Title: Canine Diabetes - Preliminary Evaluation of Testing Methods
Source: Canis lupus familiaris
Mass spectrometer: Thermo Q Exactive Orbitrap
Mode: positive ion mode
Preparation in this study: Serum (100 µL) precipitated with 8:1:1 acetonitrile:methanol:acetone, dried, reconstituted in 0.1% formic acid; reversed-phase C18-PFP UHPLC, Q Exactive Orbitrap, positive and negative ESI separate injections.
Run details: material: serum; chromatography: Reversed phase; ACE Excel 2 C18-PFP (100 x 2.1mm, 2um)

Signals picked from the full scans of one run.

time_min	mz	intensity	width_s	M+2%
10.31	90.507	4.5e5	5	-
10.33	311.146	2.2e5	3	-
10.33	79.018	2.2e5	8	-
10.33	317.210	6.6e5	2	-
10.33	170.060	5.3e5	2	-
10.33	388.268	5.1e5	2	-
10.33	154.539	3.5e5	2	-
10.33	175.052	3.3e5	2	-
10.33	88.076	2.6e5	21	-
10.33	500.378	2.4e5	5	-
10.33	370.259	1.7e5	2	-
10.33	393.224	4.0e5	2	-
10.33	225.611	2.9e5	2	-
10.35	89.507	1.2e6	2	-
10.35	82.022	5.5e5	2	-
10.36	82.537	2.9e5	3	-
10.36	91.504	2.1e5	2	-
10.36	82.022	5.9e5	1	-
10.36	95.044	2.5e5	4	-
10.36	83.517	2.2e5	7	-
10.37	89.507	1.2e6	2	-
10.37	70.012	7.7e5	10	-
10.37	387.273	1.8e5	2	-
10.38	427.266	1.7e5	2	-
10.38	313.198	1.8e5	4	-
10.39	82.537	2.9e5	2	-
10.39	291.216	2.2e5	4	-
10.39	288.216	3.0e5	2	-
10.40	92.522	3.6e5	15	-
10.40	89.507	1.2e6	2	-
10.40	414.335	1.7e5	2	-
10.41	90.507	5.2e5	1	-
10.41	82.537	3.0e5	2	-
10.42	83.517	2.0e5	2	-
10.42	102.006	3.0e5	2	-
10.42	79.018	1.9e5	1	-
10.44	89.507	1.2e6	3	-
10.44	99.014	2.0e5	11	-
10.44	79.018	1.7e5	1	-
10.44	82.022	6.0e5	5	-
10.44	95.044	2.6e5	4	-
10.45	82.537	2.8e5	1	-
10.45	123.080	2.7e5	3	-
10.45	83.517	2.1e5	1	-
10.46	242.632	3.8e5	2	-
10.46	82.537	3.3e5	1	-
10.46	427.266	9.6e5	2	4
10.46	405.284	5.7e5	2	3
10.46	102.007	3.1e5	5	-
10.46	387.273	2.6e5	2	-
10.46	422.310	1.7e5	2	-
10.47	79.018	2.0e5	1	-
10.47	90.507	5.4e5	4	-
10.47	83.517	2.4e5	1	-
10.48	177.078	8.7e5	2	-
10.48	430.331	2.0e5	2	-
10.48	89.507	1.2e6	1	-
10.48	255.122	7.5e5	2	-
10.48	70.012	7.4e5	4	-
10.48	237.111	1.9e5	2	-
10.48	188.064	1.7e5	2	-
10.48	132.081	1.7e5	3	-
10.49	167.551	2.9e5	2	-
10.49	82.022	6.2e5	2	-
10.49	95.044	2.9e5	12	-
10.49	155.106	2.9e5	5	-
10.50	89.507	1.2e6	1	-
10.51	82.537	3.3e5	2	-
10.51	259.122	2.0e5	2	-
10.52	91.504	2.1e5	8	-
10.53	89.507	1.1e6	2	-
10.53	83.517	2.2e5	4	-
10.53	82.537	3.0e5	3	-
10.54	226.179	1.1e6	2	-
10.54	266.172	7.3e5	2	-
10.54	182.599	2.7e5	2	-
10.55	84.064	3.5e5	22	-
10.55	130.065	8.7e5	2	-
10.55	102.007	2.9e5	6	-
10.55	172.075	2.5e5	2	-
10.56	82.022	5.6e5	3	-
10.56	188.070	5.5e5	2	-
10.57	89.507	1.0e6	1	-
10.57	83.517	2.2e5	1	-
10.58	422.310	2.4e5	2	-
10.58	70.012	6.9e5	17	-
10.58	242.632	4.2e5	2	-
10.58	387.273	4.0e5	2	-
10.58	405.284	3.8e5	2	-
10.58	99.014	1.7e5	10	-
10.59	89.507	1.1e6	1	-
10.59	102.061	3.1e5	39	-
10.59	91.504	2.3e5	2	-
10.59	90.507	5.5e5	7	-
10.59	83.517	2.0e5	3	-
10.60	323.146	1.8e5	4	-
10.60	82.537	3.0e5	3	-
10.61	227.163	1.1e6	2	-
10.61	209.153	1.7e5	2	-
10.63	82.537	2.7e5	2	-
10.63	82.022	5.0e5	1	-
10.64	90.507	5.5e5	1	-
10.64	155.143	1.8e5	8	-
10.65	82.022	5.2e5	1	-
10.65	92.522	2.8e5	1	-
10.65	83.517	2.0e5	1	-
10.66	89.507	1.1e6	3	-
10.67	199.180	3.0e5	2	-
10.67	180.528	1.9e5	2	-
10.67	237.086	1.2e6	2	-
10.67	256.107	9.3e5	2	-
10.68	167.070	2.3e5	2	-
10.68	89.507	1.1e6	1	-
10.68	90.507	6.3e5	2	-
10.68	82.537	3.3e5	4	-
10.68	95.044	3.1e5	8	-
10.68	102.007	2.9e5	2	-
10.68	83.517	2.0e5	3	-
10.68	214.180	1.9e5	13	-
10.69	277.143	1.0e6	2	-
10.69	208.080	2.7e5	2	-
10.70	210.185	3.8e5	2	-
10.70	295.153	2.1e5	2	-
10.70	90.507	5.8e5	1	-
10.71	236.162	2.2e5	13	-
10.72	430.331	2.3e5	2	-
10.72	83.517	2.3e5	2	-
10.72	92.522	3.1e5	4	-
10.72	82.537	3.0e5	1	-
10.72	102.006	2.8e5	2	-
10.73	218.153	6.2e5	3	-
10.73	558.420	2.1e5	5	-
10.74	92.522	3.3e5	2	-
10.75	89.507	1.1e6	5	-
10.75	90.507	6.3e5	3	-
10.75	84.064	3.5e5	9	-
10.75	124.543	2.3e5	137	-
10.76	353.231	6.9e5	2	4
10.76	335.221	6.7e5	2	-
10.76	317.210	2.1e5	2	-
10.76	82.537	2.8e5	3	-
10.76	216.606	2.6e5	2	-
10.77	89.008	1.7e5	3	-
10.77	84.064	2.8e5	1	-
10.78	83.517	2.0e5	3	-
10.78	89.008	1.7e5	1	-
10.79	102.006	2.9e5	3	-
10.79	327.140	1.8e5	2	-
10.81	89.507	1.1e6	1	-
10.81	82.022	5.6e5	6	-
10.81	512.334	1.7e5	2	-
10.81	90.507	6.9e5	3	-
10.81	82.537	3.5e5	2	-
10.81	83.517	1.9e5	2	-
10.81	92.522	3.1e5	29	-
10.82	83.517	1.8e5	2	-
10.83	89.507	9.8e5	2	-
10.84	90.507	6.6e5	1	-
10.84	70.012	6.5e5	18	-
10.84	82.022	5.2e5	1	-
10.84	99.014	1.7e5	7	-
10.85	83.517	2.0e5	2	-
10.86	88.076	2.6e5	84	-
10.87	187.126	3.0e5	3	-
10.87	311.127	2.3e5	2	-
10.87	296.091	2.1e5	3	-
10.87	136.062	1.7e5	3	-
10.87	317.149	1.7e5	2	-
10.87	112.075	6.3e5	2	-
10.87	148.549	5.4e5	2	-
10.87	199.107	3.7e5	2	-
10.87	147.569	3.3e5	3	-
10.87	127.056	2.8e5	2	-
10.87	352.153	2.5e5	3	-
10.87	276.117	2.0e5	2	-
10.87	157.554	1.9e5	3	-
10.88	86.096	3.9e5	2	-
10.88	215.578	3.4e5	2	-
10.88	83.517	1.7e5	1	-
10.88	255.064	1.7e5	2	-
10.88	84.064	4.6e5	10	-
10.88	82.537	2.7e5	6	-
10.88	106.041	1.8e5	2	-
10.88	90.507	6.9e5	3	-
10.88	467.094	2.2e5	2	-
10.90	82.022	5.2e5	3	-
10.90	91.504	3.0e5	21	-
10.90	89.008	2.0e5	3	-
10.91	95.044	2.7e5	4	-
10.91	83.517	1.7e5	1	-
10.91	102.007	2.7e5	5	-
10.92	261.109	3.1e5	3	-
10.92	90.507	7.0e5	4	-
10.92	79.018	1.8e5	4	-
10.92	195.073	1.8e5	2	-
10.93	269.138	1.2e6	2	-
10.93	174.559	2.8e5	2	-
10.93	82.537	2.6e5	1	-
10.93	82.022	4.9e5	3	-
10.94	275.644	3.2e5	2	-
